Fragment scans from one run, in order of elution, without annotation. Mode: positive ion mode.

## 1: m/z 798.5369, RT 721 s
m/z,norm. int.
124.9991,59
146.9810,106
184.0715,1000
185.0742,51
339.2854,56
361.2693,53
362.2762,26
649.5079,22
723.4886,25
756.5438,33
757.5477,46
760.5873,61
782.5703,79
783.5710,26
794.4954,25
794.6042,35
795.6006,51
796.6157,148

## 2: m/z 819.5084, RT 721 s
m/z,norm. int.
146.9827,232
184.0713,1000
185.0753,132
195.0015,224
339.2862,268
340.2922,121
361.2676,165
362.2746,141
459.2451,253
481.2307,220
482.2295,98
485.2015,97
760.5795,112
763.5157,123
815.7063,152
816.6703,98
817.4969,103
819.5141,487

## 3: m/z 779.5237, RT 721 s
m/z,norm. int.
125.0014,40
146.9805,364
184.0723,1000
185.0768,45
339.2836,46
467.2491,50
528.4708,51
577.5158,159
578.5178,94
599.4970,160
600.4960,47
711.5269,56
723.4825,51
724.5046,61
734.5742,45
756.5460,60
776.5197,49
777.5208,49

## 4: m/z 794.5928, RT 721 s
m/z,norm. int.
146.9814,115
184.0716,1000
185.0731,107
195.0000,54
313.2642,36
339.2834,64
340.2889,45
361.2658,33
433.2298,31
577.5161,27
649.5093,30
734.5574,62
756.5444,110
760.5817,61
782.5633,67
783.5681,48
792.5763,101
794.5966,143

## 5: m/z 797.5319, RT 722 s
m/z,norm. int.
125.0011,76
146.9809,63
184.0728,1000
185.0754,59
195.0052,42
339.2894,108
340.2916,37
361.2741,56
623.5002,53
650.5129,41
756.5453,50
757.5551,47
760.5837,83
782.5698,99
783.5607,36
794.5966,108
795.5072,40
795.6104,78

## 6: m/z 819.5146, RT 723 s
m/z,norm. int.
146.9813,129
184.0728,1000
195.0018,278
339.2885,185
340.2955,70
361.2737,131
362.2762,96
441.2410,121
459.2466,156
481.2316,100
756.5568,79
760.5827,92
782.5513,78
783.5745,71
815.6954,100
816.6769,100
817.4995,247
819.5124,418

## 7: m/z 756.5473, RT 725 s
m/z,norm. int.
125.0003,23
146.9808,75
184.0728,1000
551.5004,27
573.4822,21
754.5361,33
756.5477,221

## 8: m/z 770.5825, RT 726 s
m/z,norm. int.
125.0009,42
146.9800,169
184.0720,1000
185.0749,54
195.0002,42
337.2719,207
339.2870,101
433.2234,70
434.2288,43
578.5094,40
599.4962,66
629.5442,95
756.5454,113
757.5467,95
760.5811,226
761.5840,64
768.5818,140
770.5934,209

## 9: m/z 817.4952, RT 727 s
m/z,norm. int.
124.9986,37
146.9814,46
184.0728,1000
185.0762,115
198.9724,57
339.2882,87
363.2860,42
461.2039,72
463.2195,108
464.2214,37
626.5199,40
629.5577,40
813.6795,146
814.5463,38
814.6851,170
815.4830,39
815.6911,97
817.4983,179

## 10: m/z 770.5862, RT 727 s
m/z,norm. int.
146.9812,127
176.9912,40
184.0726,1000
185.0760,68
337.2712,155
339.2895,308
433.2385,39
457.2285,42
599.5009,58
629.5447,55
630.5474,41
723.4741,54
756.5459,71
757.5579,57
760.5812,153
761.5881,71
768.5892,78
770.5972,225

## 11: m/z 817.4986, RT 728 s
m/z,norm. int.
146.9816,32
184.0734,1000
185.0769,115
198.9738,94
313.2773,36
339.2870,65
341.3025,34
461.2010,65
463.2218,82
464.2253,41
625.5218,82
626.5197,29
627.5226,29
813.6828,158
814.6900,130
815.4828,106
815.7084,80
817.4979,124

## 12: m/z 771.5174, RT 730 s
m/z,norm. int.
125.0002,35
146.9807,85
184.0732,1000
185.0757,97
337.2738,56
339.2883,70
577.5168,41
599.4998,74
629.5505,64
630.5506,41
734.5635,41
756.5536,171
757.5433,44
760.5875,135
761.5880,131
768.5862,109
769.4975,41
769.5879,51

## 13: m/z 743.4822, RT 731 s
m/z,norm. int.
121.1011,41
146.9816,59
176.9915,28
184.0728,1000
185.0729,61
195.0019,463
237.2201,35
239.2330,27
313.2692,35
549.4839,77
550.4914,218
551.4920,146
552.4925,36
603.5253,29
700.4722,29
734.5721,55
735.5587,33
743.4824,484

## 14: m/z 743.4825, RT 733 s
m/z,norm. int.
124.9980,103
146.9809,53
176.9886,45
184.0722,1000
185.0787,54
195.0016,260
196.0087,31
239.2305,27
311.2641,27
549.4877,68
550.4872,137
551.4909,115
552.5014,46
575.5058,31
700.4805,34
734.5719,76
735.5770,33
743.4793,368

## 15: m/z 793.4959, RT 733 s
m/z,norm. int.
124.9990,46
146.9823,85
184.0732,1000
185.0725,76
195.0022,137
198.9729,108
216.9884,48
313.2690,67
337.2691,123
338.2753,53
339.2874,222
340.2886,59
601.5085,46
735.5786,50
756.5497,89
757.5539,62
791.4753,186
793.4901,169

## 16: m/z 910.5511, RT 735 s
m/z,norm. int.
95.0871,37
105.0697,58
109.1016,46
184.0780,41
265.0097,84
283.0195,1000
284.0214,105
285.0212,41
341.3028,189
342.3048,80
443.2594,46
627.5367,135
628.5371,141
629.5435,224
630.5382,48
649.5190,117
908.5397,50
910.5508,446

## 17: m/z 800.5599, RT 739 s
m/z,norm. int.
146.9827,65
184.0734,1000
185.0758,118
195.0055,44
600.5160,42
760.5827,39
761.5757,62
782.5731,55
796.6188,100
797.5021,43
798.5598,62
798.6136,69

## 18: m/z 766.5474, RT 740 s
m/z,norm. int.
95.0841,39
109.1006,39
184.0725,616
185.0757,122
186.0764,55
195.0029,175
239.2322,41
337.2713,61
575.5034,1000
576.5063,479
577.5097,138
623.5050,98
624.5092,60
760.5845,38
762.5877,183
763.5910,67
764.5258,60
764.5950,57

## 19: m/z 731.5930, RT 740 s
m/z,norm. int.
125.0003,25
184.0740,1000
185.0761,37

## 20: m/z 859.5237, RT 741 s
m/z,norm. int.
146.9781,92
184.0720,1000
185.0770,59
198.9726,62
207.9956,67
265.0065,67
266.2500,54
283.0169,346
520.4985,70
543.4268,70
577.5109,120
578.5167,263
726.4968,64
783.5630,56
791.4863,95
792.4770,58
856.5775,245
857.5820,154

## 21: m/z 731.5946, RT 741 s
m/z,norm. int.
124.9987,28
184.0728,1000
185.0751,34

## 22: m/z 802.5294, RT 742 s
m/z,norm. int.
146.9784,92
184.0712,1000
185.0713,70
311.2545,59
551.5016,75
599.4820,76
619.4691,80
620.4583,56
756.5439,53
760.5527,57
783.5501,67
800.5458,82
800.6126,155
802.5300,377

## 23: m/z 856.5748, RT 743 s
m/z,norm. int.
124.9971,68
146.9781,66
184.0710,1000
185.0733,96
207.9952,63
239.2280,63
283.0165,296
549.4787,58
577.5127,765
578.5129,475
579.5128,141
580.5183,123
792.4830,57
852.5370,163
852.6731,60
853.6742,82
854.6891,85
856.5723,329

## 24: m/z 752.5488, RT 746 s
m/z,norm. int.
120.9678,48
124.9985,83
146.9807,246
184.0727,1000
185.0733,94
339.2884,40
361.2680,64
551.5037,97
573.4828,65
613.5480,69
614.5475,52
685.4332,34
697.4763,40
726.4935,71
727.5211,82
748.6013,37
750.4982,56
750.5349,116

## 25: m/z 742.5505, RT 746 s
m/z,norm. int.
124.9975,41
146.9818,136
184.0723,1000
185.0748,74
543.4307,51
549.4818,47
550.4933,50
551.5042,52
599.5039,39
726.5005,74
734.5687,55
738.5729,53
739.5032,46

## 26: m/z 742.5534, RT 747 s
m/z,norm. int.
146.9816,137
184.0730,1000
186.0772,45
195.0028,70
521.4573,47
551.5027,41
598.4910,61
599.5057,44
704.5318,69
705.5182,81
726.5084,69
727.5174,60
734.5671,101
742.5473,180

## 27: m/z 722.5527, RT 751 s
m/z,norm. int.
146.9828,67
184.0726,486
185.0771,40
203.1801,34
313.2754,64
361.2735,39
362.2377,29
537.4822,33
543.4346,36
685.4363,151
720.5861,203
722.5546,1000

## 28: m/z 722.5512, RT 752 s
m/z,norm. int.
146.9803,90
149.1304,35
184.0720,697
185.0758,102
313.2734,77
521.4540,52
543.4285,33
561.4987,33
581.4950,49
585.4937,64
685.4384,81
719.5677,32
720.5833,145
722.5509,1000

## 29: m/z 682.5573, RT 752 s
m/z,norm. int.
125.0001,69
184.0711,320
383.1434,70
439.2016,301
440.2044,111
495.2628,702
496.2656,386
497.2646,76
551.3294,325
552.3275,195
607.3884,165
608.3923,76
609.3997,74
663.4489,1000
664.4485,674
665.4525,174
678.4930,61
679.5098,152

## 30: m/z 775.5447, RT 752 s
m/z,norm. int.
146.9788,41
184.0722,1000
185.0717,91
339.2863,167
340.2912,126
387.2852,61
433.2351,59
434.2333,42
459.2501,64
601.5060,67
756.5424,62
760.5848,54
761.5889,56
771.5134,76
772.5294,112
772.6205,91
773.5291,63
773.6138,76

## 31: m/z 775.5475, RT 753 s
m/z,norm. int.
124.9998,57
146.9798,70
149.1316,46
184.0725,1000
185.0737,166
339.2880,329
340.2891,85
459.2440,62
599.5061,34
601.5099,66
760.5749,51
760.5891,53
761.5825,50
762.5832,35
772.5235,75
772.6110,144
773.5194,38
773.6057,41

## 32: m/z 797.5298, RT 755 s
m/z,norm. int.
124.9998,84
146.9802,154
184.0719,1000
185.0762,124
195.0013,342
339.2890,625
340.2909,310
341.2909,93
441.2349,178
459.2472,459
460.2498,77
782.5666,119
783.5703,71
794.4915,133
794.6028,158
795.5132,241
795.5975,157
797.5265,487

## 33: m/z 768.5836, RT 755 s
m/z,norm. int.
146.9809,183
184.0725,1000
194.9983,78
313.2719,483
314.2746,168
339.2866,701
340.2915,245
433.2253,75
459.2511,159
575.4946,63
713.5145,217
714.5100,74
723.4924,63
731.5130,60
756.5588,80
757.5532,71
760.5870,154
768.5909,108

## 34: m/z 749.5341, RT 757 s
m/z,norm. int.
125.0000,48
146.9811,148
149.1238,45
184.0731,1000
185.0768,115
313.2739,422
314.2752,59
339.2909,563
340.2938,104
361.2744,60
362.2746,43
563.5027,165
569.4515,48
713.5163,115
714.5201,57
746.4962,52
746.6050,312
747.6086,174

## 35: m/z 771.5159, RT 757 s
m/z,norm. int.
146.9806,124
176.9909,75
184.0730,1000
185.0777,67
195.0025,105
313.2746,141
314.2751,122
339.2878,217
340.2903,92
433.2348,145
441.2393,85
459.2495,139
577.5200,56
756.5462,83
760.5858,132
761.5932,124
768.5870,70
771.5164,380

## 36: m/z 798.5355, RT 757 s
m/z,norm. int.
146.9831,179
184.0741,1000
185.0760,165
195.0018,156
339.2901,262
441.2363,126
457.2381,77
459.2523,398
460.2545,99
619.4654,86
782.5656,75
794.5077,73
794.6093,134
795.5052,157
795.6046,129
796.5420,88
796.6204,276
798.5349,316

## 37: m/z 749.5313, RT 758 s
m/z,norm. int.
146.9815,109
184.0719,1000
185.0748,116
211.0388,60
311.2598,69
313.2720,400
314.2775,75
339.2879,403
340.2899,99
361.2703,117
392.2881,56
563.5042,160
564.5035,127
569.4435,99
577.5106,57
713.5068,103
746.6006,223
747.5995,276

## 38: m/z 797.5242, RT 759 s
m/z,norm. int.
146.9798,152
176.9922,137
184.0721,1000
195.0018,125
339.2854,702
340.2888,590
341.2895,78
379.2723,111
437.2054,87
441.2366,261
459.2432,505
460.2445,170
533.2866,83
740.5260,79
741.5122,119
794.5883,136
795.4998,79
797.5248,929

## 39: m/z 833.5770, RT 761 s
m/z,norm. int.
146.9786,186
184.0713,1000
207.9988,47
341.3008,58
627.5195,48
649.5076,94
651.5198,58
652.5320,62
652.5842,86
774.4942,55
829.5478,268
830.5554,211
830.6952,79
831.5651,85
833.5822,104

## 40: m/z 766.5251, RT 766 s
m/z,norm. int.
124.9986,73
146.9808,211
184.0728,1000
185.0754,162
186.0767,130
313.2685,209
339.2848,270
354.2780,78
575.5010,144
623.5010,802
624.5106,378
625.4952,102
730.5416,73
752.5216,78
753.5422,83
762.5913,262
763.5895,201
764.5192,593

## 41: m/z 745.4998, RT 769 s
m/z,norm. int.
95.0841,44
184.0741,1000
185.0786,79
195.0023,563
226.9533,39
313.2727,64
339.2880,49
551.5021,55
552.5089,276
553.5071,91
577.5218,94
607.5125,42
726.5021,56
730.5386,45
734.5667,94
735.5792,41
742.5444,52
745.4972,439

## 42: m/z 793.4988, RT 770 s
m/z,norm. int.
146.9807,265
184.0732,1000
195.0006,130
198.9741,636
337.2729,100
339.2893,448
340.2914,142
341.3004,124
463.2189,91
515.2755,87
603.5372,167
604.5425,120
649.5216,117
650.5255,97
739.5287,90
782.5676,124
790.5492,90
793.4980,971

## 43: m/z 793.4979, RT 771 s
m/z,norm. int.
95.0867,88
146.9807,153
176.9904,85
184.0737,986
198.9739,616
337.2729,142
339.2887,392
603.5313,301
604.5348,163
605.5430,88
649.5219,153
650.5251,103
655.5702,97
760.5865,82
780.5615,99
782.5697,136
790.5447,121
793.5014,1000

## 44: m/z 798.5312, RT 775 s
m/z,norm. int.
121.1017,73
146.9818,340
184.0718,1000
195.0012,396
198.9721,154
311.3185,72
389.3109,79
604.5468,77
605.5308,158
619.4622,143
625.5125,78
656.5558,139
782.5641,93
794.4951,172
795.5101,96
795.6041,108
796.5941,223
798.5319,197

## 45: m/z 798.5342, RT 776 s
m/z,norm. int.
146.9825,146
184.0732,1000
185.0762,78
195.0027,577
198.9723,243
200.9753,72
313.2639,89
603.5349,110
604.5316,89
605.5499,86
619.4641,129
655.5610,148
656.5596,148
782.5650,74
794.4949,172
795.5058,181
796.6072,203
798.5298,238

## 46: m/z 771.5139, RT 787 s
m/z,norm. int.
146.9805,146
176.9896,109
184.0726,592
185.0740,107
195.0025,1000
196.0103,81
239.2368,65
247.2410,58
265.2497,59
577.5189,185
578.5213,306
579.5224,271
580.5281,90
756.5469,79
760.5776,82
768.5558,80
768.5668,97
771.5142,826

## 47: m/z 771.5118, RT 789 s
m/z,norm. int.
135.1179,66
146.9808,191
184.0722,646
185.0771,58
195.0015,1000
226.9488,62
313.2718,57
339.2884,74
577.5153,156
578.5208,293
579.5203,233
580.5284,85
752.5214,58
756.5502,82
757.5514,70
760.5809,57
768.5847,73
771.5135,847

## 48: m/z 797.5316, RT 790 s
m/z,norm. int.
176.9918,96
184.0732,704
185.0775,96
195.0020,1000
196.0058,135
198.9716,228
603.5287,191
604.5405,491
605.5377,345
655.5613,156
656.5696,121
761.5683,96
782.5720,181
793.4993,159
794.5028,273
795.5051,106
795.6116,130
797.5277,988

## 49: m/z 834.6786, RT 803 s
m/z,norm. int.
146.9839,110
184.0729,1000
649.5353,60
651.5392,75
652.5934,58
832.4865,49
832.5847,359
832.6580,220
834.6776,290

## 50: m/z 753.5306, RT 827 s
m/z,norm. int.
146.9807,192
184.0727,1000
185.0693,55
363.2858,40
386.2672,43
542.4883,56
551.4976,77
552.4930,52
565.5201,44
573.4652,53
726.5612,63
750.5471,46
751.5440,49

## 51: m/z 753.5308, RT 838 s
m/z,norm. int.
146.9814,154
184.0723,1000
185.0745,55
363.2856,36
542.4980,39
565.5167,63
569.4572,65
570.4500,46
573.4778,81
574.4975,39
609.5105,71
610.5194,35
613.5489,50
697.4657,63
725.5509,81
749.5345,36
750.5406,65
753.5214,65

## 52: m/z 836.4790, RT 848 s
m/z,norm. int.
125.0021,76
146.9835,167
184.0725,1000
185.0769,118
207.9980,78
652.5380,48
652.6069,75
653.6047,59
768.4915,512
769.4943,165
770.4941,71
782.5736,58
805.5571,49
832.5789,226
833.5881,267
834.5272,57
834.5923,177
836.4715,167

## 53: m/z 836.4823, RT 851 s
m/z,norm. int.
146.9810,174
184.0728,1000
185.0771,178
226.9526,408
566.9050,101
621.4777,124
652.6206,160
702.8622,85
725.5574,105
768.4847,819
769.4968,240
782.5644,114
804.5543,187
805.5598,180
832.5800,171
833.5939,210
834.5925,228
836.4738,221

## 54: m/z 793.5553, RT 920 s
m/z,norm. int.
146.9813,62
184.0725,1000
185.0754,90
599.5107,45
605.5498,94
606.5496,57
621.4855,80
622.4865,35
666.4676,33
667.4606,30
725.5609,61
745.4778,56
746.4758,39
782.5699,198
783.5668,89
784.5746,62
790.5706,82
791.5612,121

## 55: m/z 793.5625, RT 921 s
m/z,norm. int.
146.9820,81
184.0735,1000
185.0783,92
542.4865,33
599.4987,65
605.5520,90
606.5585,41
621.4855,69
622.4864,58
666.4855,60
725.5559,45
745.4747,54
746.4863,31
782.5701,267
783.5706,123
790.5743,106
791.5844,63
793.5591,103

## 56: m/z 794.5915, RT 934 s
m/z,norm. int.
95.0873,25
124.9996,33
146.9812,144
184.0732,1000
185.0755,80
186.0769,38
543.4921,25
600.5088,32
621.4884,55
622.4929,51
745.4811,41
782.5732,247
783.5721,140
784.5740,61
786.5957,42
790.5786,38
791.5782,74
792.5917,94

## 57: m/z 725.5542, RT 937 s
m/z,norm. int.
146.9802,131
184.0734,115
266.2817,102
267.2862,77
269.2257,62
361.2736,404
362.2780,164
364.2616,257
365.2617,98
484.2765,78
542.4921,370
543.4954,164
583.5117,209
584.5091,126
585.5165,51
666.4814,121
668.5002,56
725.5557,1000

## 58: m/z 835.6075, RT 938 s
m/z,norm. int.
146.9799,65
184.0730,1000
185.0716,116
542.4955,55
647.4933,41
649.5192,41
651.5261,104
652.5436,52
768.4996,50
782.5596,59
804.5499,77
805.5631,64
831.5779,60
832.5834,143
833.5818,130
835.6041,104

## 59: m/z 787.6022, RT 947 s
m/z,norm. int.
125.0004,44
184.0738,1000
185.0760,139
186.0776,45
783.5713,163
784.5758,111
785.5742,41
787.6012,114

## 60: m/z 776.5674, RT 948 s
m/z,norm. int.
95.0863,35
109.1020,32
124.9977,36
146.9797,144
184.0733,1000
185.0758,47
186.0758,42
361.2787,59
387.2892,37
390.2789,35
573.4855,42
635.5400,36
725.5590,48
728.5198,36
772.5291,45
773.5287,44
773.5972,39
776.5687,144

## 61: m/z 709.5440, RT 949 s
m/z,norm. int.
125.0000,37
184.0740,1000
185.0762,91
186.0773,26
706.5406,291
707.5447,277

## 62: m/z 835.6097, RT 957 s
m/z,norm. int.
125.0014,43
146.9834,76
147.9847,21
184.0736,1000
185.0762,73
621.4870,23
648.5059,30
649.5072,20
650.5927,25
651.5363,82
652.5364,63
652.6068,31
653.5540,21
830.5727,43
831.5728,120
832.5796,104
833.5771,49
835.6094,184

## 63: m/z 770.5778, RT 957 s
m/z,norm. int.
146.9822,145
184.0749,1000
545.4544,35
627.5394,50
628.5406,46
706.5456,94
707.5489,44
725.5591,33
728.5259,158
729.5259,67
732.5637,48
734.5604,34
754.5315,53
755.5331,42
756.5300,34
766.5878,54
768.5565,41
770.5703,78

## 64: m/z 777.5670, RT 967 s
m/z,norm. int.
146.9818,183
184.0734,1000
185.0763,48
389.3072,67
392.2888,33
549.4927,38
571.4706,36
575.5028,56
597.4901,52
621.4915,35
722.4985,33
728.5161,63
732.5410,57
754.5339,120
755.5440,53
756.5515,44
774.5305,34
777.5673,44

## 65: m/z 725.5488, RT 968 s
m/z,norm. int.
146.9805,566
184.0721,1000
185.0747,133
266.2826,125
361.2735,256
364.2600,270
413.2028,110
523.4733,280
542.4910,242
543.4962,95
545.4457,117
584.5126,91
585.5212,829
586.5269,459
587.5247,136
666.4813,103
669.4419,93
725.5565,562

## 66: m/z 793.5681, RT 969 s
m/z,norm. int.
146.9794,63
184.0735,1000
185.0757,85
186.0731,49
605.5491,362
606.5533,155
607.5477,56
651.5390,74
652.5394,43
728.5212,51
732.5486,80
754.5353,68
782.5698,38
789.6220,76
790.5717,62
790.6155,93
791.5646,53
793.5784,147

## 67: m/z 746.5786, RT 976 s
m/z,norm. int.
146.9807,77
164.0041,50
184.0716,1000
185.0725,76
364.2570,50
387.2875,36
571.4820,61
605.5406,58
695.4497,39
728.5116,41
729.5135,47
732.5475,197
733.5493,111
734.5468,49
742.5389,41
744.4932,43
744.5630,69
746.5874,105

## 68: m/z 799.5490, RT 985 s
m/z,norm. int.
125.0001,69
146.9816,141
184.0730,1000
185.0726,62
186.0762,47
195.0011,121
605.5526,57
606.5569,90
607.5595,47
728.5132,71
754.5372,57
758.5596,51
780.5527,79
781.5532,92
784.5700,51
796.6077,155
797.6124,89
799.5423,102

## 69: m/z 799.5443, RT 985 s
m/z,norm. int.
95.0843,57
124.9993,52
146.9816,251
184.0733,1000
185.0734,159
195.0013,115
606.5578,77
607.5543,53
758.5764,55
759.5692,56
780.5522,97
781.5541,73
782.5580,56
796.5233,64
796.6210,278
797.5233,84
797.6063,170
799.5421,119

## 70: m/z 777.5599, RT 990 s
m/z,norm. int.
95.0859,66
146.9805,1000
184.0716,545
239.2385,60
389.3041,71
390.2784,43
392.2996,45
465.2354,97
502.3217,49
575.5005,298
576.5023,171
597.4827,332
598.4868,126
721.4690,120
722.4772,62
731.5003,47
766.5635,70
775.5975,77

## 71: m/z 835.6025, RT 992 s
m/z,norm. int.
124.9982,80
146.9806,144
184.0720,1000
207.9956,478
341.3076,69
627.5310,64
628.5206,65
649.5187,75
651.5338,70
653.5356,211
732.5403,57
747.4778,62
754.5297,90
780.5509,105
823.5206,70
831.5652,77
832.5760,129
835.6044,242

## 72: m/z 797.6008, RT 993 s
m/z,norm. int.
146.9804,171
184.0723,1000
185.0749,122
195.0037,92
265.2513,47
597.4868,60
605.5480,237
606.5536,135
607.5489,41
653.5448,60
654.5479,48
780.5446,118
781.5638,125
782.5591,55
788.5721,48
794.5954,50
795.5930,109
797.6003,75

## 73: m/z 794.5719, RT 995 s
m/z,norm. int.
124.9969,58
146.9796,148
184.0719,1000
185.0735,113
339.2852,46
575.4973,39
597.4856,43
605.5488,281
606.5496,158
624.5117,34
653.5399,90
728.5110,38
758.5679,51
780.5479,181
781.5435,79
790.5463,40
791.5610,43
792.5767,166

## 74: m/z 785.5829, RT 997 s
m/z,norm. int.
124.9989,37
146.9803,32
184.0731,1000
185.0748,71
781.5518,27
782.5604,73
783.5662,41
785.5844,134

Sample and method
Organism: Homo sapiens
Instrument: maXis
Study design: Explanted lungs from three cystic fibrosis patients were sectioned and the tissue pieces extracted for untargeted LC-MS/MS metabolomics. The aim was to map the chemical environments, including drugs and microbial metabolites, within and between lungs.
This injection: material: lung tissue; clinical group: cystic fibrosis; extract: ethyl acetate:methanol:water 2:2:1
Data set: Cystic Fibrosis Human lung tissue
